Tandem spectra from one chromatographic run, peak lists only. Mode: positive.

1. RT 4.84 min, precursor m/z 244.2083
mz: [98.0595,98.0956,115.0531,117.0579,118.0645,120.0800,130.0644,132.0795,142.0656,143.0716,144.0806,146.0592,154.0728,159.0919,160.0950,170.0588,188.0701,214.0479]
I: [20,13,33,24,61,46,79,79,21,18,26,87,26,100,16,27,68,13]

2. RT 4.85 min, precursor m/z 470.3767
mz: [98.0940,110.0706,116.0689,120.0796,128.1058,129.1011,132.0463,134.0266,139.0986,156.1026,163.0858,227.1761,242.1511,261.1275,269.0897,324.1052,423.2585,470.3830]
I: [43,56,51,66,61,95,49,87,42,71,39,71,49,42,43,50,41,100]

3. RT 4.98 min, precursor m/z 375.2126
mz: [95.0847,100.1103,104.0526,110.0702,111.0913,114.0899,120.0797,123.0787,126.0903,128.1063,129.1018,138.0558,142.0872,156.1022,158.0820,168.0346,208.0737,218.1009]
I: [58,100,49,76,43,44,62,51,72,87,92,40,46,39,41,65,41,80]

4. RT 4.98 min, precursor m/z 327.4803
mz: [95.0842,100.1110,114.0900,126.0547,128.1058,139.0864,142.0854,146.0591,159.0914,188.0706,189.0737,195.0613,205.0973,213.1590,244.2141,258.2282,292.2363,292.7381]
I: [6,6,6,15,7,8,12,9,15,73,9,11,24,7,6,13,100,26]

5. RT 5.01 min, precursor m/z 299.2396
mz: [100.1109,101.1139,114.0907,128.1062,141.1132,142.0858,156.1014,199.1801,227.1774,244.2131]
I: [100,6,7,20,2,6,11,3,7,15]

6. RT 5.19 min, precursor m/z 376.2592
mz: [95.0842,109.1010,115.0859,129.1016,257.1980,295.8623,299.1085,343.2522,348.9271,349.2604,354.9315,355.2664,357.2959,369.7714,370.2615,370.9284,371.2603,376.2643]
I: [5,3,4,17,5,3,3,4,5,7,9,6,3,5,19,6,3,100]

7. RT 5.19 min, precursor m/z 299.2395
mz: [100.1109,101.1143,114.0907,120.0798,128.1062,129.1090,131.1285,141.1131,142.0855,156.1013,185.1646,213.1590,227.1749,241.2023,244.2132,258.2288,259.2315,299.2440]
I: [100,6,13,4,68,6,5,6,9,36,9,4,13,8,5,47,7,5]

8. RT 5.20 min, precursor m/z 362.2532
mz: [95.0843,99.0423,100.0501,104.0521,111.0430,122.0641,129.0543,129.1016,133.0853,144.0780,155.0704,166.0907,175.0966,177.1115,219.1239,354.9410,355.2764,356.2588]
I: [15,31,15,18,33,39,15,40,100,46,30,25,18,21,12,26,23,31]

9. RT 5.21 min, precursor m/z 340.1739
mz: [100.1113,102.0902,112.0856,114.0904,128.1058,142.0857,156.1012,185.1645,210.1491,213.1589,225.1707,227.1760,283.7194,299.2445,299.7466,326.2447,337.1704,340.1781]
I: [16,17,22,26,14,40,24,16,11,20,13,18,10,25,10,22,22,100]

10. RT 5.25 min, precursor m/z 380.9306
mz: [104.0516,129.1016,131.0847,142.0855,213.1602,257.1975,326.2429,341.7703,342.2721,357.2979,372.2563,376.9280,378.2602,378.7857,378.9271,379.1801,379.2630,380.9360]
I: [22,24,10,10,11,10,20,90,36,29,28,10,100,17,25,14,11,27]

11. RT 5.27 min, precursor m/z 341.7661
mz: [100.0747,114.0904,115.0938,141.1128,142.0857,143.0891,185.1647,196.1330,213.1596,214.1629,227.1834,244.2130,245.2159,255.1703,326.2435,327.2468,340.2602,341.7708]
I: [3,94,6,9,100,7,26,5,35,4,7,34,4,7,33,6,5,13]

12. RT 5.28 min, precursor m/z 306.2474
mz: [100.1109,101.1141,128.1062,129.1090,156.1013,199.1805,227.1756,241.2003,244.2129,258.2288]
I: [100,7,24,2,14,3,6,2,3,12]

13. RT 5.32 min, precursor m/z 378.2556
mz: [111.0433,122.0649,129.1011,133.0853,142.0854,144.0780,177.1120,213.1602,326.2445,341.7704,342.2719,342.7739,356.2743,357.2967,370.2602,375.1986,375.9502,376.2636]
I: [14,20,25,49,13,16,19,13,19,100,37,11,28,30,17,14,11,88]

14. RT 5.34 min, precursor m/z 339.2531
mz: [100.1109,112.0860,114.0904,115.0936,128.1060,141.1126,142.0857,143.0892,156.1020,185.1648,213.1597,214.1629,227.1823,244.2130,245.2159,255.1703,326.2437,327.2468]
I: [7,5,93,6,5,8,100,7,4,27,34,4,7,35,4,7,37,6]

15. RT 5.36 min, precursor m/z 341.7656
mz: [100.1109,112.0859,114.0904,115.0936,128.1061,141.1126,142.0857,143.0887,185.1645,196.1334,213.1596,227.1820,244.2130,255.1700,326.2434,327.2472,340.2598,341.7707]
I: [9,5,96,7,5,10,100,7,31,5,37,6,34,7,37,7,6,14]

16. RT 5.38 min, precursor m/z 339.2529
mz: [100.1109,114.0904,115.0937,128.1066,129.1021,141.1128,142.0856,143.0886,156.1015,185.1646,196.1328,213.1595,227.1818,244.2129,245.2161,255.1700,326.2437,327.2465]
I: [12,96,7,7,5,9,100,9,5,29,5,33,6,34,4,7,34,6]

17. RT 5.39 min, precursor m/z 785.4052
mz: [104.0528,129.1019,155.0700,188.0750,214.1415,285.1942,302.1670,370.9036,533.9072,534.4048,546.9168,547.4128,557.9113,558.4083,562.8986,563.4035,572.9073,785.4098]
I: [2,3,2,2,2,2,2,2,4,2,5,2,5,5,4,4,2,100]

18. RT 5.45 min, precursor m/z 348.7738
mz: [100.1109,114.0904,115.0937,128.1062,141.1127,142.0856,143.0890,156.1014,185.1647,199.1806,213.1594,227.1789,244.2130,245.2154,269.1858,326.2436,340.2594,348.7783]
I: [18,100,7,50,12,100,8,43,29,11,39,14,53,6,8,24,27,22]

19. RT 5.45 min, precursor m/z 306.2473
mz: [100.1109,101.1141,114.0919,128.1063,129.1082,131.1286,139.0860,141.1130,142.0862,156.1015,157.1046,199.1804,213.1963,227.1745,241.1967,258.2286,259.2314]
I: [100,8,6,83,7,5,13,7,3,41,4,10,2,5,10,64,8]

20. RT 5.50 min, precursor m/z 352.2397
mz: [100.1109,114.0904,128.1062,141.1128,142.0856,156.1014,185.1645,199.1803,213.1595,227.1764,244.2129,255.1702,326.2435,340.2592,341.2619,348.7781,349.2796,349.7809]
I: [62,43,20,9,71,22,28,13,29,23,38,6,17,49,9,100,33,13]

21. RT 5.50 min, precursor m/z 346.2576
mz: [100.1109,101.1143,114.0903,128.1062,141.1127,142.0856,143.0890,156.1014,185.1646,199.1804,213.1596,227.1761,244.2129,245.2158,255.1703,326.2435,340.2591,341.2626]
I: [100,7,57,26,14,100,8,34,42,19,42,37,52,7,10,26,82,14]

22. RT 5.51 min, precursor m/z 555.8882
mz: [129.1018,133.0856,224.2002,257.1966,310.2729,340.2585,348.7796,349.2798,376.9354,377.2692,378.2848,385.2923,544.9174,545.4166,546.8939,547.3855,553.9229,555.8933]
I: [22,3,3,10,6,3,16,5,8,5,4,12,3,4,4,3,100,51]

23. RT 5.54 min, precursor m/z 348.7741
mz: [100.1109,114.0904,115.0935,128.1063,141.1129,142.0856,143.0890,156.1014,185.1646,199.1803,213.1595,227.1768,244.2128,255.1704,258.2288,326.2435,340.2592,348.7782]
I: [84,94,6,40,12,100,7,33,29,10,29,23,43,7,8,15,35,21]

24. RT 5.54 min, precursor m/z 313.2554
mz: [100.1109,101.1141,128.1062,156.1014,213.1959,241.1935,258.2285,259.2317,313.2599]
I: [100,7,27,15,3,5,16,2,2]

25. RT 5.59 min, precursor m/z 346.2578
mz: [100.1109,114.0904,128.1062,141.1131,142.0856,143.0893,156.1014,185.1646,199.1802,213.1594,227.1758,244.2127,258.2285,326.2437,327.2465,340.2591,341.2625,346.2616]
I: [51,57,25,13,100,8,33,53,12,56,24,27,25,71,13,45,8,9]

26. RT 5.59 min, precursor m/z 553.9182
mz: [129.1015,133.0855,257.1969,266.0846,283.1111,310.2748,364.9457,365.2811,369.9519,378.2846,385.2918,385.7953,544.9178,545.4137,546.9147,551.2877,552.2922,553.9229]
I: [10,2,4,4,4,3,4,3,4,2,5,2,2,2,2,7,3,100]

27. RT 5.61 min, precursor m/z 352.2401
mz: [100.1109,114.0904,128.1062,141.1128,142.0857,156.1014,185.1647,199.1806,213.1598,227.1760,244.2131,258.2285,326.2438,327.2462,340.2591,348.7781,349.2797,349.7809]
I: [56,53,28,13,77,36,31,16,37,23,27,20,42,8,30,100,32,14]

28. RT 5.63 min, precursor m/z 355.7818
mz: [100.1109,101.1141,114.0905,128.1062,129.1094,141.1128,142.0856,156.1014,157.1050,185.1646,199.1804,213.1597,227.1766,244.2130,269.1857,340.2592,354.2751,355.7857]
I: [100,7,41,75,5,9,42,57,5,13,14,9,25,41,8,23,13,16]

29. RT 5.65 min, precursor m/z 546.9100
mz: [129.1013,132.0656,133.0854,140.0696,255.0798,257.1971,273.0911,299.0691,310.2739,364.9453,365.2794,378.2849,412.2089,430.1277,537.9114,538.4058,538.9059,546.9154]
I: [9,3,2,5,3,4,6,4,3,2,2,5,3,2,4,3,2,100]

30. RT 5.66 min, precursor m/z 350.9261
mz: [100.1110,114.0904,128.1063,141.1128,142.0857,156.1015,185.1647,199.1804,210.1486,213.1598,227.1761,241.1912,244.2130,269.1859,326.2440,340.2593,348.7785,349.2801]
I: [100,28,40,10,48,57,26,22,5,22,34,7,40,8,7,58,15,7]

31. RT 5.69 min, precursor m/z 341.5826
mz: [100.1109,101.1142,114.0899,128.1065,129.1019,142.0856,156.1009,199.1804,202.1914,210.1490,213.1584,216.2069,224.1647,227.1757,234.1831,241.1914,297.7337,298.2346]
I: [100,8,5,9,7,5,13,5,12,5,5,21,11,10,23,13,28,10]

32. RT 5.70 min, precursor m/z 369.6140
mz: [95.0844,100.1109,118.0672,128.1062,129.1014,142.0858,143.1176,150.0580,156.1006,171.1130,192.1022,213.1602,257.1968,294.8922,354.2734,363.9475,365.9513,366.2847]
I: [18,61,21,19,100,23,32,18,20,25,17,18,26,22,20,34,36,25]

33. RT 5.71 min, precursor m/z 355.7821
mz: [100.1109,101.1142,114.0904,128.1062,141.1129,142.0856,156.1014,185.1647,199.1803,213.1595,227.1764,241.1939,244.2130,258.2287,326.2438,340.2594,354.2751,355.7864]
I: [100,6,61,70,11,66,59,16,20,18,25,7,30,19,9,25,19,23]

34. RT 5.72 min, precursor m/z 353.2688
mz: [100.1109,101.1140,114.0905,128.1063,129.1093,141.1129,142.0857,156.1015,157.1051,185.1646,199.1804,213.1596,227.1762,241.1943,244.2130,258.2286,326.2434,340.2593]
I: [100,7,63,67,5,11,66,58,5,16,20,17,24,5,27,20,9,23]

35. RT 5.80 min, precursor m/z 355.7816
mz: [100.1109,101.1142,114.0905,128.1062,141.1129,142.0857,156.1014,185.1647,199.1803,213.1597,227.1755,241.1993,244.2131,258.2287,269.1859,340.2594,341.2627,355.7860]
I: [100,7,46,49,10,50,45,20,11,16,20,6,7,32,6,31,5,20]

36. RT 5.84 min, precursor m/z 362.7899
mz: [100.1109,101.1141,114.0905,128.1062,129.1087,141.1129,142.0857,156.1013,157.1050,199.1804,227.1770,241.1910,244.2130,245.2159,269.1859,354.2749,355.2780,362.7939]
I: [100,7,15,57,5,6,17,47,4,17,12,10,25,3,5,18,4,12]

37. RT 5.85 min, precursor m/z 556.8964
mz: [129.1014,257.1966,312.2899,385.2925,385.7938,545.9249,546.4208,553.9231,554.4247,554.9302,556.9009]
I: [14,5,3,7,2,2,2,10,7,100,15]

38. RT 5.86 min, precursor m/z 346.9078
mz: [100.1109,101.1139,128.1062,129.1019,156.1014,164.1454,205.0974,216.2070,224.1640,227.1758,241.1906,257.1971,304.7404,305.2426,330.2598,330.7609,338.7725,339.2720]
I: [100,5,10,14,12,6,6,26,11,7,28,4,34,9,13,5,12,8]

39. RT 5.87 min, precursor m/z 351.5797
mz: [100.1108,114.0903,128.1062,129.1018,141.1124,142.0855,156.1014,185.1647,199.1805,213.1596,216.2065,224.1642,227.1750,241.1918,258.2286,304.7406,326.2433,340.2597]
I: [100,22,25,7,7,32,37,19,14,22,8,7,23,14,25,9,15,35]

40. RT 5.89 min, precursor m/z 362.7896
mz: [100.1109,101.1141,114.0905,128.1062,129.1073,141.1129,142.0857,156.1014,157.1048,185.1646,199.1803,227.1758,241.1937,244.2129,258.2286,340.2593,354.2751,362.7939]
I: [100,7,17,62,5,7,17,52,5,5,16,18,7,11,18,11,15,16]

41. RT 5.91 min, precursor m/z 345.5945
mz: [100.1109,101.1144,109.1001,128.1061,129.1009,142.0858,156.1013,164.1449,199.1797,216.2065,224.1641,225.1665,227.1744,241.1901,243.0753,294.8911,304.7410,305.2434]
I: [100,5,3,5,10,3,11,5,6,21,9,4,6,26,6,4,26,12]

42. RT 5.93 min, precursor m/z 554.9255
mz: [129.1011,130.1050,133.0848,257.1969,312.2895,362.7964,365.9512,370.2905,385.2930,385.7921,441.8336,545.9269,546.4205,546.9231,547.9240,551.3029,552.3054,554.9304]
I: [8,1,1,2,2,1,1,1,5,2,1,2,2,1,2,3,1,100]

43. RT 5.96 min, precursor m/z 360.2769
mz: [100.1108,101.1142,114.0904,128.1062,129.1083,141.1129,142.0856,156.1013,157.1050,185.1646,199.1803,213.1593,227.1753,241.1957,258.2285,259.2318,340.2591,354.2750]
I: [100,6,23,68,5,8,23,60,5,9,17,6,19,6,33,4,15,19]

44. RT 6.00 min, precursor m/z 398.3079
mz: [100.1110,114.0903,142.0856,143.0890,156.1019,185.1646,196.1334,213.1595,227.1761,244.2128,255.1701,292.2361,326.2433,327.2468,340.2594,357.2970,362.7935,398.3120]
I: [14,64,100,8,7,30,6,36,11,12,17,12,71,12,16,19,6,13]

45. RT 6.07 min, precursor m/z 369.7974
mz: [100.1109,101.1141,114.0907,128.1061,141.1128,142.0855,156.1013,157.1049,199.1804,213.1958,224.1643,227.1766,241.1918,244.2131,258.2285,354.2750,368.2906,369.8019]
I: [100,6,4,42,3,3,35,3,5,5,3,3,9,5,9,5,10,9]

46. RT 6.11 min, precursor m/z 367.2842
mz: [100.1109,101.1141,114.0910,128.1062,129.1088,141.1127,156.1013,157.1050,199.1803,224.1642,227.1755,241.1929,256.7179,258.2285,259.2311,283.2014,354.2748,355.2782]
I: [100,7,4,70,6,6,62,5,17,5,10,12,4,27,4,5,18,4]

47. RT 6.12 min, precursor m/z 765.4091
mz: [113.0588,131.0691,133.0852,134.0886,155.0701,175.0960,177.1121,221.1380,239.1491,283.1758,327.2028,369.8017,370.3034,371.2275,373.1661,754.9240,762.9317,765.4152]
I: [4,5,50,3,4,3,18,6,3,3,3,18,9,3,6,3,3,100]

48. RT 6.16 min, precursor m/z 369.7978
mz: [100.1109,101.1142,128.1062,129.1094,141.1129,156.1014,157.1049,199.1803,224.1644,227.1753,241.1938,256.7177,258.2286,283.2016,354.2748,355.2780,368.2909,369.8015]
I: [100,7,51,4,5,44,4,14,3,11,7,3,21,4,17,3,4,13]

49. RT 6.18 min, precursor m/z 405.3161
mz: [100.1110,114.0906,128.1065,142.0858,156.1015,185.1649,213.1597,227.1769,244.2130,269.1863,299.2444,326.2438,327.2468,340.2593,354.2752,357.2976,369.8022,405.3204]
I: [90,62,42,100,54,39,42,13,17,13,14,67,12,34,16,14,15,20]

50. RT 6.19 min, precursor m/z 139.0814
mz: [96.0443,99.0667,103.0530,104.0585,105.0418,110.0586,110.0843,111.0647,112.0760,113.0778,114.0508,121.0878,122.0610,122.0815,123.1138,124.0628,127.9511,139.0853]
I: [30,11,19,11,22,100,6,28,21,8,10,9,22,19,11,6,12,90]

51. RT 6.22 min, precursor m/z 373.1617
mz: [100.1109,101.1143,114.0908,128.1063,129.1083,141.1130,142.0858,156.1015,157.1050,199.1803,224.1646,227.1753,241.1974,258.2288,354.2751]
I: [100,7,5,62,5,3,2,27,2,4,2,3,3,13,2]

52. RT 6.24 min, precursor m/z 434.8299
mz: [100.1106,104.0516,118.0679,128.1059,129.1019,144.0757,156.1020,166.0865,196.1335,213.1597,257.1970,269.1862,279.1699,326.2444,374.2896,378.9618,385.2919,434.8340]
I: [36,21,19,37,100,19,36,39,23,25,19,37,95,34,35,37,20,87]

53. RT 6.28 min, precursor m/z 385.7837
mz: [100.1108,101.1141,118.0677,119.0706,120.0638,128.1065,129.1024,141.1125,156.1014,157.1045,231.1522,232.1550,241.1956,258.2286,259.1477,283.2018,368.2921,385.7878]
I: [84,6,100,6,4,48,10,4,48,4,30,4,5,22,14,4,4,29]

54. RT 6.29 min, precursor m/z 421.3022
mz: [100.1109,114.0905,118.0676,128.1058,129.1021,142.0856,149.0225,156.1018,213.1594,217.1368,245.1319,255.1693,299.2444,357.2977,358.2159,372.2320,374.2903,421.3066]
I: [28,43,100,16,17,74,11,22,12,39,21,11,9,15,40,11,10,32]

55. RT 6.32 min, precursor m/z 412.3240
mz: [100.1110,101.1142,114.0905,128.1063,142.0857,156.1016,185.1645,213.1596,227.1758,244.2131,269.1859,306.2520,326.2437,340.2593,341.2625,354.2754,371.3127,412.3279]
I: [100,7,19,32,33,40,16,18,10,10,9,7,10,36,7,9,11,15]

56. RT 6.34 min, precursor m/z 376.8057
mz: [100.1109,101.1142,128.1062,156.1014,213.1960,241.1917,258.2286,368.2906,376.8096]
I: [100,6,22,20,6,8,8,9,9]

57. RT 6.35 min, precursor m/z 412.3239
mz: [100.1109,114.0904,128.1062,142.0857,156.1014,185.1647,199.1805,213.1597,227.1760,244.2130,269.1860,306.2519,326.2436,340.2592,354.2753,357.2971,371.3128,412.3285]
I: [100,29,55,44,70,28,9,31,12,16,12,12,40,38,9,8,17,22]

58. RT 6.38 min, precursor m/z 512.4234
mz: [100.1107,104.0506,114.0912,124.0796,128.1059,129.1019,130.0666,133.0854,156.1014,257.1976,258.2298,283.2048,290.8305,368.2918,376.8092,377.3109,385.3276,386.3314]
I: [100,12,7,5,31,31,5,5,36,5,12,6,7,14,26,13,18,7]

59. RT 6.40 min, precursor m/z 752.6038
mz: [100.1110,101.1142,129.1024,133.0852,141.1128,156.1014,177.1129,213.1953,224.1644,225.1684,241.1905,368.2908,369.2908,385.3288,495.3895,496.3929,622.4895,752.6094]
I: [100,6,5,21,5,11,7,6,35,6,19,63,13,7,21,8,6,95]

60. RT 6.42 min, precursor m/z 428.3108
mz: [100.1110,114.0904,118.0676,128.1061,129.1022,142.0856,156.1014,185.1646,213.1592,217.1369,244.2136,245.1320,269.1869,340.2596,358.2167,371.3131,372.2317,428.3144]
I: [91,30,100,40,15,47,53,12,13,33,10,16,9,9,19,10,28,30]

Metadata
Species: Photorhabdus or Xenorhabdus
Mass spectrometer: impact
Study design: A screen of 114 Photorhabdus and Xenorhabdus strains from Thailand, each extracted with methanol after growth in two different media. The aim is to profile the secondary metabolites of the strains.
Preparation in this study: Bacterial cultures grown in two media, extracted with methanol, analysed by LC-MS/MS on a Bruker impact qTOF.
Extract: methanol
Method: Bruker impact qTOF LC-MS/MS
Material: bacterial culture extract
Title: PhotoXeno Thai screen
